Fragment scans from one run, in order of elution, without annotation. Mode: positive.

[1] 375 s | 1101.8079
m_z <- c(120.080, 129.096, 136.076, 147.077, 201.122, 230.112, 248.124, 269.118, 398.193, 416.208, 417.212, 440.212, 544.283, 702.329)
I <- c(381, 118, 505, 174, 152, 145, 578, 118, 198, 999, 355, 344, 120, 119)

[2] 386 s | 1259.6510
m_z <- c(136.075, 216.093, 230.111, 248.124, 270.151, 276.132, 288.156, 398.208, 399.200, 416.144, 416.213, 417.220, 418.215, 440.206)
I <- c(207, 107, 176, 452, 122, 114, 160, 135, 112, 103, 999, 252, 130, 197)

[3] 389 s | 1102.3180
m_z <- c(120.080, 129.101, 136.074, 147.077, 169.102, 216.093, 230.115, 248.123, 269.122, 270.146, 398.203, 416.214, 417.214, 440.216)
I <- c(496, 299, 616, 463, 153, 155, 257, 758, 170, 364, 172, 999, 402, 259)

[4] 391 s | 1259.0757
m_z <- c(104.105, 120.079, 136.075, 147.075, 230.115, 248.121, 270.137, 353.178, 398.196, 416.210, 417.219, 440.211, 441.216, 556.274)
I <- c(88, 64, 206, 135, 62, 350, 184, 103, 109, 999, 197, 110, 80, 65)

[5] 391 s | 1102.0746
m_z <- c(102.055, 120.079, 130.051, 136.075, 147.079, 212.105, 230.117, 248.124, 270.146, 398.187, 416.213, 417.213, 440.210, 441.229)
I <- c(152, 359, 197, 557, 228, 146, 135, 448, 280, 169, 999, 229, 185, 145)

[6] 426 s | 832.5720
m_z <- c(146.982, 184.072, 185.074, 341.307, 478.334, 502.328, 576.261, 578.244, 647.497, 649.521, 650.521, 773.510, 775.514, 830.569)
I <- c(253, 999, 62, 74, 126, 143, 61, 43, 67, 116, 56, 50, 54, 67)

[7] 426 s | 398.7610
m_z <- c(86.096, 124.997, 163.015, 184.072, 216.982, 313.191, 319.191, 321.216, 331.214, 337.203, 338.206, 339.219, 340.228, 355.220)
I <- c(139, 102, 296, 405, 99, 83, 439, 84, 229, 999, 224, 330, 87, 227)

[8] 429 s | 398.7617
m_z <- c(86.095, 124.997, 163.015, 184.070, 216.973, 313.202, 319.193, 331.212, 337.203, 338.205, 339.220, 340.218, 355.207, 357.224)
I <- c(61, 193, 241, 278, 76, 137, 198, 195, 999, 316, 251, 80, 130, 143)

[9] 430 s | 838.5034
m_z <- c(146.981, 184.073, 185.074, 478.333, 479.333, 504.350, 575.503, 597.479, 599.505, 721.468, 722.486, 780.543, 781.559, 782.561)
I <- c(123, 999, 60, 50, 42, 55, 67, 79, 56, 109, 46, 180, 62, 57)

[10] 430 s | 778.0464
m_z <- c(146.981, 164.992, 184.072, 465.242, 478.324, 502.328, 503.334, 504.338, 575.502, 576.506, 597.487, 598.494, 721.476, 722.476)
I <- c(885, 48, 999, 58, 135, 145, 57, 60, 233, 83, 586, 152, 394, 148)

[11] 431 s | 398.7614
m_z <- c(125.000, 163.014, 184.072, 262.253, 313.202, 319.191, 320.204, 321.205, 331.219, 337.204, 338.210, 339.222, 355.214, 357.228)
I <- c(91, 174, 188, 65, 56, 260, 61, 69, 193, 999, 200, 259, 106, 52)

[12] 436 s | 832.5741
m_z <- c(146.982, 164.991, 184.073, 185.076, 478.329, 502.325, 503.347, 576.258, 646.494, 649.515, 650.520, 650.568, 773.516, 774.511)
I <- c(180, 41, 999, 55, 80, 140, 39, 55, 41, 117, 70, 55, 85, 54)

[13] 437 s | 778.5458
m_z <- c(146.982, 164.994, 184.073, 465.240, 478.333, 502.323, 575.504, 576.504, 597.484, 598.492, 599.501, 721.478, 722.483, 723.492)
I <- c(650, 50, 999, 54, 89, 92, 248, 76, 452, 110, 102, 360, 100, 47)

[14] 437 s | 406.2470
m_z <- c(125.000, 163.012, 174.985, 184.071, 189.002, 199.020, 243.071, 255.066, 256.001, 262.251, 263.253, 264.266, 334.164, 335.175)
I <- c(79, 102, 74, 999, 86, 69, 90, 102, 63, 232, 68, 129, 129, 107)

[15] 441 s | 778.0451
m_z <- c(86.095, 109.100, 146.981, 184.073, 185.065, 478.328, 502.328, 504.337, 575.501, 576.500, 597.484, 598.482, 721.477, 722.487)
I <- c(59, 59, 999, 980, 55, 125, 103, 53, 321, 92, 416, 110, 302, 159)

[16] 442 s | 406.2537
m_z <- c(86.099, 124.999, 136.999, 163.015, 174.981, 181.028, 184.072, 189.003, 262.250, 263.256, 264.264, 331.135, 334.163, 335.169)
I <- c(75, 187, 78, 253, 95, 101, 999, 126, 276, 113, 136, 84, 123, 182)

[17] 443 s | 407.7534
m_z <- c(98.979, 124.999, 140.986, 163.014, 184.073, 185.010, 185.074, 189.005, 215.019, 262.250, 264.267, 333.148, 334.173, 335.169)
I <- c(116, 257, 111, 260, 999, 159, 177, 97, 106, 172, 249, 135, 147, 159)

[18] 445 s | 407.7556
m_z <- c(124.999, 163.018, 169.014, 181.025, 181.053, 184.072, 185.011, 189.006, 262.255, 264.271, 333.146, 334.168, 335.156, 336.172)
I <- c(150, 214, 79, 149, 77, 999, 95, 200, 171, 152, 118, 131, 120, 74)

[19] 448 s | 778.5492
m_z <- c(86.096, 146.982, 184.072, 185.077, 478.334, 502.328, 575.503, 576.506, 597.484, 598.487, 599.496, 721.473, 722.478, 723.483)
I <- c(50, 653, 999, 48, 52, 80, 224, 44, 418, 103, 48, 256, 82, 40)

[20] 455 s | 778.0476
m_z <- c(146.980, 164.994, 184.073, 185.079, 478.326, 502.331, 504.343, 575.502, 576.504, 597.484, 598.487, 599.489, 721.479, 722.488)
I <- c(873, 70, 999, 70, 252, 122, 59, 367, 98, 781, 241, 71, 452, 88)

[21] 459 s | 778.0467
m_z <- c(146.981, 147.983, 184.073, 185.077, 239.241, 478.332, 502.332, 504.343, 575.500, 576.508, 597.483, 598.491, 721.474, 722.480)
I <- c(724, 38, 999, 130, 68, 102, 83, 37, 301, 121, 646, 123, 363, 119)

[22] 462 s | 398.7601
m_z <- c(124.999, 163.016, 184.074, 198.966, 262.250, 313.203, 319.198, 321.213, 331.215, 337.204, 338.210, 339.217, 340.217, 357.233)
I <- c(135, 337, 490, 88, 79, 122, 214, 85, 334, 999, 182, 233, 95, 108)

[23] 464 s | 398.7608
m_z <- c(86.098, 124.998, 163.012, 184.071, 216.978, 313.207, 319.191, 321.206, 331.212, 337.203, 338.208, 339.217, 355.220, 357.225)
I <- c(84, 111, 288, 674, 112, 68, 382, 79, 153, 999, 162, 304, 93, 95)

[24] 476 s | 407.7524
m_z <- c(86.097, 125.000, 163.016, 170.993, 172.995, 181.024, 184.074, 185.008, 185.070, 189.007, 190.995, 262.253, 264.267, 334.170)
I <- c(74, 170, 105, 80, 70, 81, 999, 86, 91, 121, 62, 95, 177, 64)

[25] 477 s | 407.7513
m_z <- c(86.093, 125.000, 131.000, 163.011, 183.032, 184.073, 185.007, 185.079, 189.008, 262.253, 264.272, 333.152, 334.161, 354.196)
I <- c(69, 260, 55, 142, 65, 999, 58, 67, 122, 213, 212, 63, 63, 64)

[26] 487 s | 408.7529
m_z <- c(86.097, 124.997, 163.015, 181.025, 183.029, 184.072, 185.077, 189.002, 203.021, 225.042, 262.253, 264.270, 337.202, 353.186)
I <- c(76, 189, 210, 141, 60, 999, 103, 107, 84, 62, 63, 134, 67, 63)

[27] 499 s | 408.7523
m_z <- c(124.998, 153.015, 157.015, 161.010, 163.012, 174.989, 176.982, 184.074, 185.074, 189.006, 191.005, 201.004, 262.254, 264.265)
I <- c(255, 54, 62, 54, 126, 66, 64, 999, 78, 145, 48, 97, 119, 289)

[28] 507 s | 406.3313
m_z <- c(86.095, 124.999, 163.015, 174.988, 184.072, 185.080, 189.009, 203.017, 262.251, 264.268, 265.272, 334.158, 336.181, 368.388)
I <- c(59, 132, 66, 40, 999, 39, 62, 39, 119, 257, 36, 60, 34, 34)

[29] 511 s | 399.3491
m_z <- c(86.093, 116.994, 120.965, 124.998, 184.073, 185.073, 248.917, 262.255, 264.267, 274.793, 288.928, 331.215, 337.216, 380.316)
I <- c(50, 52, 52, 123, 999, 69, 54, 52, 317, 58, 61, 56, 56, 55)

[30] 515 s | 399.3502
m_z <- c(117.957, 184.072, 185.078, 248.984, 262.254, 264.267, 265.274, 331.216, 337.206, 339.218, 354.365, 357.245)
I <- c(60, 999, 157, 52, 271, 264, 69, 72, 69, 77, 61, 57)

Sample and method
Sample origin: Homo sapiens
MS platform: maXis
Material: plasma
Project: S aureus infection biomarkers
MassIVE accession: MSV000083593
